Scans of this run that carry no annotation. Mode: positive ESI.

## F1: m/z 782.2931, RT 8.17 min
{104.9579, 0.03}
{116.1086, 0.05}
{172.9525, 0.05}
{268.9873, 0.04}
{342.2105, 0.02}
{380.7375, 0.02}
{409.7656, 0.04}
{438.2853, 0.04}
{467.3069, 0.04}
{473.9776, 0.04}
{496.3300, 0.03}
{525.3455, 0.04}
{554.3740, 0.04}
{583.3927, 0.04}
{612.4073, 0.03}
{641.4341, 0.03}
{670.4585, 0.03}
{782.2916, 1.00}

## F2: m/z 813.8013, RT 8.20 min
{782.2973, 0.09}
{782.5448, 0.05}
{782.7965, 0.05}
{796.5502, 0.28}
{796.8012, 0.55}
{797.0528, 0.54}
{797.3025, 0.32}
{797.5525, 0.23}
{797.8088, 0.06}
{798.0485, 0.05}
{810.5579, 0.05}
{810.8043, 0.07}
{811.0622, 0.53}
{811.2133, 0.03}
{811.3147, 0.94}
{811.5667, 1.00}
{811.8160, 0.60}
{812.0664, 0.31}

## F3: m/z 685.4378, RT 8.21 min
{685.4373, 1.00}

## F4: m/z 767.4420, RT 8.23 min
{102.0904, 0.08}
{685.4371, 1.00}
{686.4410, 0.56}
{687.4451, 0.12}

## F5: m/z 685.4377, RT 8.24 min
{685.4374, 1.00}

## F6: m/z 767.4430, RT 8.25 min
{102.0901, 0.08}
{685.4376, 1.00}
{686.4417, 0.53}
{687.4480, 0.13}

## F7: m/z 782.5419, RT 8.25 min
{116.1077, 0.11}
{118.0883, 0.03}
{122.0620, 0.04}
{124.0521, 0.05}
{473.9724, 0.04}
{474.3072, 0.03}
{496.3200, 0.04}
{496.8318, 0.04}
{513.0039, 0.03}
{525.3500, 0.04}
{525.8526, 0.02}
{551.6987, 0.04}
{554.3704, 0.02}
{554.8697, 0.03}
{670.9590, 0.03}
{699.4799, 0.05}
{728.9949, 0.02}
{782.5402, 1.00}

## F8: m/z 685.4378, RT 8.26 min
{685.4374, 1.00}

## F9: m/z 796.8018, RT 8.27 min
{415.9353, 0.03}
{467.3035, 0.03}
{474.3058, 0.03}
{496.3308, 0.03}
{525.3459, 0.03}
{583.3956, 0.03}
{607.3901, 0.03}
{663.4554, 0.04}
{728.4962, 0.03}
{782.0425, 0.13}
{782.2929, 0.17}
{782.5417, 0.15}
{782.7912, 0.10}
{783.0394, 0.04}
{793.2954, 0.05}
{793.5475, 0.05}
{793.7946, 0.06}
{796.8019, 1.00}

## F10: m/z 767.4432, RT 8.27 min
{102.0900, 0.09}
{685.4363, 1.00}
{686.4409, 0.50}
{687.4435, 0.14}

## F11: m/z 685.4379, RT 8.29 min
{685.4380, 1.00}

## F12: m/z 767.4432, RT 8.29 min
{102.0904, 0.06}
{685.4375, 1.00}
{686.4407, 0.54}
{687.4437, 0.11}

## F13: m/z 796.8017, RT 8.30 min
{380.2354, 0.03}
{415.9319, 0.02}
{435.2798, 0.04}
{467.3064, 0.03}
{473.9778, 0.03}
{493.6611, 0.03}
{607.3936, 0.02}
{663.4542, 0.03}
{670.4569, 0.03}
{670.9655, 0.03}
{782.0436, 0.05}
{782.2951, 0.15}
{782.5401, 0.11}
{782.7891, 0.06}
{783.0482, 0.03}
{793.5461, 0.03}
{793.7937, 0.03}
{796.8021, 1.00}

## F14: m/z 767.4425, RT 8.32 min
{102.0903, 0.07}
{685.4373, 1.00}
{686.4404, 0.53}
{687.4432, 0.11}

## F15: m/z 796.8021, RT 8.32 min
{409.2565, 0.02}
{435.2786, 0.03}
{467.3065, 0.03}
{474.3074, 0.03}
{493.3165, 0.03}
{496.3217, 0.03}
{496.8302, 0.02}
{607.3972, 0.03}
{663.4539, 0.04}
{728.4952, 0.02}
{782.0377, 0.06}
{782.2890, 0.09}
{782.5422, 0.11}
{782.7894, 0.07}
{783.0453, 0.04}
{793.2994, 0.03}
{793.5600, 0.04}
{796.8009, 1.00}

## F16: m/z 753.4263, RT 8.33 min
{88.0715, 0.07}
{685.4368, 1.00}
{686.4421, 0.53}
{687.4434, 0.12}

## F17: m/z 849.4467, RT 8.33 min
{104.9538, 0.03}
{186.9704, 0.04}
{685.4374, 1.00}
{686.4407, 0.49}
{687.4443, 0.10}

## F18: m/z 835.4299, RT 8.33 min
{685.4370, 1.00}
{686.4407, 0.49}
{687.4404, 0.12}
{796.5521, 0.07}
{796.8026, 0.06}
{797.0534, 0.06}
{797.2994, 0.03}
{833.3218, 0.03}

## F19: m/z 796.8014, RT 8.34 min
{409.2540, 0.02}
{467.3042, 0.03}
{473.9781, 0.02}
{493.3207, 0.03}
{493.6575, 0.03}
{525.3516, 0.02}
{554.3680, 0.04}
{607.3987, 0.03}
{612.4081, 0.03}
{663.4565, 0.04}
{685.4439, 0.03}
{782.0377, 0.05}
{782.2896, 0.13}
{782.5388, 0.09}
{782.7919, 0.05}
{783.0385, 0.03}
{793.5434, 0.02}
{796.8003, 1.00}

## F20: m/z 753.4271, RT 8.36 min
{88.0720, 0.06}
{685.4374, 1.00}
{686.4407, 0.50}
{687.4420, 0.13}

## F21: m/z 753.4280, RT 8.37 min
{88.0722, 0.05}
{685.4385, 1.00}
{686.4419, 0.42}
{687.4456, 0.11}

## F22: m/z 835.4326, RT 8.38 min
{685.4382, 1.00}
{686.4423, 0.52}
{687.4447, 0.11}
{796.8035, 0.04}
{797.0534, 0.03}

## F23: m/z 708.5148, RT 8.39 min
{383.1320, 0.03}
{439.1983, 0.21}
{440.1983, 0.08}
{495.2633, 0.99}
{496.2669, 0.30}
{497.2686, 0.07}
{551.3270, 1.00}
{552.3315, 0.31}
{553.3324, 0.08}
{607.3905, 0.72}
{608.3943, 0.35}
{609.4012, 0.10}
{663.4560, 0.43}
{664.4587, 0.31}
{665.4647, 0.04}

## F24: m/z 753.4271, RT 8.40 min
{88.0718, 0.07}
{685.4374, 1.00}
{686.4408, 0.54}
{687.4453, 0.11}

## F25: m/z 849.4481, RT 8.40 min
{186.9696, 0.03}
{685.4382, 1.00}
{686.4412, 0.49}
{687.4436, 0.11}

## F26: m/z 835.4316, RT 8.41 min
{685.4376, 1.00}
{686.4434, 0.49}
{687.4452, 0.11}
{796.8017, 0.03}
{797.0558, 0.04}

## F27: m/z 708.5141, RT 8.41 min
{383.1330, 0.04}
{439.1982, 0.21}
{440.1999, 0.08}
{495.2635, 1.00}
{496.2651, 0.30}
{497.2710, 0.07}
{551.3248, 0.89}
{552.3292, 0.39}
{553.3367, 0.13}
{607.3904, 0.94}
{608.3932, 0.39}
{609.3967, 0.07}
{663.4525, 0.61}
{664.4598, 0.28}
{665.4587, 0.06}

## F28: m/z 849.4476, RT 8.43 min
{104.9557, 0.05}
{186.9694, 0.04}
{685.4369, 1.00}
{686.4403, 0.51}
{687.4448, 0.10}

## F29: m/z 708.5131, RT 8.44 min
{383.1319, 0.08}
{439.1971, 0.15}
{440.1975, 0.04}
{495.2607, 0.94}
{496.2656, 0.29}
{497.2686, 0.07}
{551.3257, 1.00}
{552.3276, 0.34}
{553.3276, 0.07}
{607.3898, 0.77}
{608.3936, 0.34}
{609.3943, 0.09}
{663.4517, 0.50}
{664.4604, 0.26}
{665.4597, 0.07}

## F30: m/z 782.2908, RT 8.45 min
{116.1080, 0.30}
{117.1117, 0.04}
{118.0875, 0.06}
{122.0631, 0.04}
{124.0542, 0.08}
{438.2812, 0.04}
{467.3017, 0.04}
{473.9742, 0.05}
{496.3223, 0.05}
{552.0318, 0.05}
{554.3691, 0.05}
{607.3859, 0.04}
{612.4110, 0.04}
{641.4451, 0.05}
{663.4526, 0.06}
{670.4548, 0.07}
{729.0033, 0.04}
{782.2924, 1.00}

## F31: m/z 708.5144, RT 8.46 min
{439.1942, 0.18}
{440.2079, 0.04}
{495.2606, 1.00}
{496.2660, 0.33}
{497.2707, 0.04}
{551.3248, 0.94}
{552.3295, 0.29}
{553.3409, 0.06}
{607.3895, 0.70}
{608.3923, 0.30}
{609.3950, 0.09}
{663.4529, 0.43}
{664.4582, 0.27}
{665.4598, 0.05}

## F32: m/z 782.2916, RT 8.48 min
{99.0417, 0.04}
{116.1083, 0.20}
{118.0886, 0.06}
{122.0612, 0.04}
{124.0546, 0.06}
{380.2382, 0.04}
{415.9326, 0.04}
{473.9801, 0.04}
{474.3106, 0.03}
{496.3268, 0.05}
{525.3477, 0.04}
{532.0222, 0.03}
{607.3882, 0.04}
{641.9351, 0.03}
{699.4758, 0.08}
{699.9792, 0.04}
{757.5294, 0.04}
{782.2903, 1.00}

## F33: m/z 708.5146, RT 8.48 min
{104.9549, 0.04}
{383.1319, 0.04}
{439.1987, 0.20}
{440.2027, 0.04}
{495.2617, 0.97}
{496.2679, 0.30}
{497.2753, 0.04}
{551.3264, 1.00}
{552.3320, 0.33}
{553.3331, 0.10}
{607.3900, 0.81}
{608.3951, 0.36}
{609.4027, 0.08}
{663.4535, 0.47}
{664.4567, 0.24}
{665.4540, 0.06}

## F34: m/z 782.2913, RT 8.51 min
{116.1094, 0.13}
{124.0532, 0.04}
{380.7397, 0.03}
{435.2802, 0.07}
{438.2799, 0.03}
{467.2950, 0.04}
{496.3296, 0.04}
{496.8331, 0.03}
{512.6741, 0.05}
{525.3569, 0.03}
{525.8510, 0.03}
{563.3758, 0.03}
{612.9151, 0.04}
{642.4338, 0.03}
{670.4471, 0.05}
{699.4847, 0.03}
{728.4938, 0.05}
{782.2904, 1.00}

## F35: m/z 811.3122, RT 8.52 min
{254.9648, 0.05}
{473.9709, 0.06}
{532.0231, 0.06}
{782.2985, 0.06}
{782.5410, 0.06}
{796.5502, 0.32}
{796.8030, 0.61}
{797.0522, 0.64}
{797.3042, 0.37}
{797.5494, 0.17}
{807.5574, 0.29}
{807.8120, 0.39}
{808.0590, 0.52}
{808.3108, 0.41}
{808.5626, 0.23}
{808.8156, 0.10}
{809.0584, 0.06}
{811.3153, 1.00}

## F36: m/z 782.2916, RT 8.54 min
{116.1093, 0.10}
{122.0645, 0.06}
{186.9709, 0.06}
{313.1845, 0.06}
{415.9321, 0.07}
{435.2767, 0.09}
{438.2851, 0.07}
{454.9626, 0.05}
{467.3053, 0.07}
{493.3239, 0.07}
{493.6603, 0.08}
{496.3305, 0.07}
{525.3468, 0.06}
{607.3960, 0.05}
{612.9130, 0.10}
{641.4355, 0.05}
{699.4789, 0.04}
{782.2900, 1.00}

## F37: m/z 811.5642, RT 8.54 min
{186.9699, 0.06}
{473.9756, 0.06}
{474.3092, 0.06}
{782.2920, 0.06}
{796.5543, 0.27}
{796.8033, 0.54}
{797.0543, 0.48}
{797.3062, 0.31}
{797.5643, 0.09}
{797.8011, 0.07}
{807.5547, 0.07}
{807.8113, 0.29}
{808.0593, 0.43}
{808.3161, 0.35}
{808.5586, 0.27}
{808.8134, 0.08}
{809.0739, 0.07}
{811.5638, 1.00}

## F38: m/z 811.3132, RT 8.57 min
{409.2586, 0.05}
{438.2938, 0.03}
{554.8711, 0.03}
{559.5179, 0.04}
{670.4667, 0.03}
{786.5353, 0.03}
{796.5518, 0.29}
{796.8044, 0.45}
{797.0530, 0.42}
{797.3038, 0.28}
{797.5502, 0.11}
{807.5547, 0.26}
{807.8102, 0.42}
{808.0618, 0.37}
{808.3105, 0.36}
{808.5602, 0.15}
{808.8132, 0.05}
{811.3140, 1.00}

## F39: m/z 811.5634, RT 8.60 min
{454.9570, 0.08}
{473.9729, 0.09}
{493.3205, 0.09}
{559.5173, 0.06}
{796.5452, 0.32}
{796.8001, 0.52}
{797.0517, 0.32}
{797.3021, 0.33}
{797.5510, 0.22}
{797.8052, 0.10}
{807.5573, 0.06}
{807.8061, 0.46}
{808.0559, 0.45}
{808.3105, 0.37}
{808.5583, 0.35}
{808.8056, 0.06}
{809.3115, 0.05}
{811.5620, 1.00}

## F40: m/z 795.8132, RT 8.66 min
{409.2621, 0.34}
{438.2797, 0.41}
{467.3026, 0.42}
{473.9777, 0.38}
{493.3250, 0.35}
{496.3220, 0.37}
{512.6679, 0.48}
{525.3486, 0.52}
{554.3746, 0.48}
{583.3923, 0.40}
{641.4341, 0.59}
{641.9361, 0.39}
{670.4569, 0.49}
{699.9784, 0.39}
{782.0450, 1.00}
{782.2913, 0.66}
{782.5378, 0.67}
{782.7905, 0.85}

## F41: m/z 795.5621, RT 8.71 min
{438.2801, 0.50}
{467.3007, 0.45}
{473.9738, 0.52}
{474.3082, 0.34}
{525.3482, 0.42}
{525.8453, 0.30}
{570.7134, 0.32}
{612.4146, 0.31}
{641.9329, 0.35}
{728.4911, 0.31}
{782.0403, 0.70}
{782.2908, 1.00}
{782.5396, 0.90}
{782.7886, 0.45}
{783.0383, 0.33}
{793.0358, 0.31}
{793.7986, 0.30}
{795.5506, 0.47}

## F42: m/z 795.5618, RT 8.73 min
{380.2356, 0.35}
{409.2569, 0.32}
{435.2809, 0.36}
{454.9641, 0.33}
{467.3052, 0.41}
{474.3092, 0.39}
{512.6709, 0.37}
{525.3520, 0.35}
{525.8472, 0.40}
{532.0152, 0.33}
{583.3910, 0.30}
{757.5214, 0.28}
{782.0361, 0.66}
{782.2911, 0.75}
{782.5457, 1.00}
{782.7961, 0.44}
{793.0580, 0.27}
{793.5404, 0.46}

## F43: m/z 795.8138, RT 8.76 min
{415.9286, 0.35}
{435.2776, 0.36}
{438.2821, 0.47}
{473.9733, 0.33}
{493.3219, 0.41}
{493.6576, 0.30}
{496.3249, 0.45}
{496.8282, 0.32}
{512.6689, 0.38}
{525.8448, 0.36}
{554.3636, 0.43}
{583.3859, 0.31}
{641.9401, 0.36}
{670.4595, 0.31}
{728.5056, 0.43}
{782.2925, 1.00}
{782.5425, 0.73}
{782.7855, 0.44}

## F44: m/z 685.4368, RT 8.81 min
{685.4366, 1.00}

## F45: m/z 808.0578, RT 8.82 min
{380.2358, 0.09}
{409.2600, 0.09}
{415.9366, 0.11}
{438.2843, 0.10}
{473.9774, 0.17}
{474.3106, 0.13}
{496.3260, 0.13}
{525.3433, 0.11}
{583.3923, 0.11}
{583.8939, 0.09}
{699.4722, 0.10}
{728.4990, 0.10}
{774.1155, 0.10}
{796.5471, 0.17}
{796.7994, 0.26}
{797.0524, 0.21}
{797.2997, 0.12}
{808.0598, 1.00}

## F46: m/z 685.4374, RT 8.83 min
{685.4370, 1.00}

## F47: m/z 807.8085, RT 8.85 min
{117.0559, 0.11}
{377.2378, 0.12}
{380.2298, 0.10}
{435.2762, 0.10}
{435.9511, 0.11}
{438.2747, 0.19}
{473.9744, 0.15}
{474.3145, 0.10}
{493.3272, 0.19}
{512.6649, 0.10}
{525.3478, 0.13}
{554.3630, 0.16}
{757.5179, 0.14}
{796.5455, 0.29}
{796.7984, 0.32}
{797.0541, 0.18}
{797.3076, 0.14}
{807.8071, 1.00}

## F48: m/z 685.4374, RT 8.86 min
{685.4366, 1.00}

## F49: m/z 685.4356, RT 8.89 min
{685.4346, 1.00}

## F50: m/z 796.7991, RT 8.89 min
{409.2575, 0.03}
{415.9288, 0.04}
{435.2764, 0.02}
{438.2777, 0.03}
{454.9593, 0.03}
{473.9695, 0.03}
{493.3221, 0.03}
{496.3236, 0.04}
{512.6714, 0.03}
{583.3824, 0.03}
{612.4106, 0.03}
{641.4351, 0.02}
{670.4540, 0.03}
{699.9828, 0.02}
{729.0049, 0.03}
{782.2832, 0.07}
{782.7896, 0.03}
{796.7986, 1.00}

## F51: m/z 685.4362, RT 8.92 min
{685.4356, 1.00}

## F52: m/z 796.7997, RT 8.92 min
{409.2612, 0.03}
{435.2790, 0.02}
{454.9585, 0.02}
{467.2990, 0.03}
{493.3199, 0.04}
{512.6708, 0.03}
{513.0009, 0.03}
{525.3442, 0.03}
{554.3702, 0.03}
{554.8682, 0.03}
{583.3851, 0.02}
{612.4064, 0.04}
{641.4299, 0.03}
{670.4547, 0.03}
{782.0358, 0.03}
{782.2873, 0.06}
{782.5428, 0.07}
{796.7986, 1.00}

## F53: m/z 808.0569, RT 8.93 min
{380.2352, 0.13}
{409.2609, 0.14}
{416.2661, 0.19}
{473.9730, 0.23}
{493.3166, 0.22}
{493.6603, 0.18}
{496.3221, 0.17}
{532.0158, 0.16}
{554.3690, 0.22}
{583.3923, 0.18}
{612.4120, 0.15}
{670.9579, 0.12}
{699.9750, 0.17}
{796.5470, 0.31}
{796.7983, 0.55}
{797.0474, 0.33}
{797.3065, 0.18}
{808.0555, 1.00}

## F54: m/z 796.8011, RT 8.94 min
{409.2590, 0.03}
{435.2747, 0.03}
{438.2798, 0.02}
{467.3021, 0.02}
{474.3097, 0.02}
{496.3262, 0.03}
{512.6678, 0.03}
{525.3459, 0.03}
{583.3926, 0.03}
{612.4128, 0.02}
{641.4323, 0.02}
{699.4803, 0.03}
{782.0381, 0.05}
{782.2925, 0.07}
{782.5486, 0.04}
{782.7918, 0.03}
{783.0392, 0.03}
{796.8023, 1.00}

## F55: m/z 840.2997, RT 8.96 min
{686.4364, 0.13}
{782.2973, 0.07}
{782.5382, 0.10}
{796.5479, 0.60}
{796.7994, 1.00}
{797.0521, 0.94}
{797.3043, 0.69}
{797.5582, 0.31}
{797.8054, 0.15}
{811.5626, 0.08}
{822.0719, 0.10}
{822.3209, 0.10}
{822.5798, 0.06}
{825.8184, 0.06}
{836.5759, 0.12}
{836.8162, 0.06}
{837.0770, 0.19}
{837.3409, 0.06}

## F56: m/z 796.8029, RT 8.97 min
{409.2596, 0.02}
{415.9315, 0.02}
{467.3069, 0.02}
{474.3122, 0.02}
{493.3268, 0.02}
{496.3282, 0.02}
{496.8278, 0.02}
{512.6727, 0.02}
{554.3687, 0.02}
{583.3882, 0.03}
{670.9565, 0.02}
{699.9778, 0.03}
{757.5256, 0.03}
{782.0388, 0.03}
{782.2877, 0.06}
{782.5419, 0.05}
{782.7889, 0.04}
{796.8022, 1.00}

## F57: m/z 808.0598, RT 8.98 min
{186.9717, 0.12}
{396.9179, 0.10}
{409.2591, 0.12}
{415.9308, 0.12}
{435.2861, 0.13}
{467.3044, 0.14}
{473.9827, 0.14}
{488.6516, 0.10}
{496.3279, 0.18}
{525.8454, 0.12}
{532.3585, 0.16}
{532.6899, 0.10}
{670.9580, 0.10}
{796.5510, 0.37}
{796.8063, 0.35}
{797.0522, 0.44}
{797.5569, 0.10}
{808.0632, 1.00}

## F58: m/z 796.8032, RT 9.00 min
{415.9293, 0.02}
{454.9630, 0.02}
{467.3018, 0.02}
{493.3241, 0.03}
{493.6566, 0.02}
{513.0063, 0.02}
{525.3484, 0.02}
{554.3656, 0.02}
{583.3916, 0.02}
{641.4328, 0.02}
{641.9317, 0.02}
{670.4554, 0.03}
{782.0361, 0.03}
{782.2935, 0.06}
{782.5427, 0.05}
{782.7920, 0.03}
{783.0457, 0.02}
{796.8035, 1.00}

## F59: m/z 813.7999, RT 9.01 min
{782.2933, 0.04}
{796.5513, 0.30}
{796.8023, 0.44}
{797.0545, 0.42}
{797.3030, 0.28}
{797.5562, 0.15}
{797.7991, 0.11}
{810.8160, 0.05}
{811.0615, 0.51}
{811.3138, 0.82}
{811.5648, 1.00}
{811.8153, 0.65}
{812.0649, 0.35}

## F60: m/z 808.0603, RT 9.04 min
{267.1574, 0.08}
{409.7597, 0.08}
{415.2585, 0.09}
{438.2805, 0.10}
{473.9739, 0.10}
{496.3188, 0.10}
{512.6674, 0.08}
{525.3476, 0.11}
{551.7047, 0.11}
{554.3665, 0.11}
{641.4402, 0.13}
{670.4613, 0.11}
{699.4734, 0.09}
{796.5486, 0.35}
{796.8015, 0.55}
{797.0561, 0.28}
{797.3005, 0.22}
{808.0616, 1.00}

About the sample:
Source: Paenibacillus
MS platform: impact HD
Sample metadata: medium: Nutrient Broth; time: 96 h; treatment: coffee extract; material: bacterial culture extract
Dataset: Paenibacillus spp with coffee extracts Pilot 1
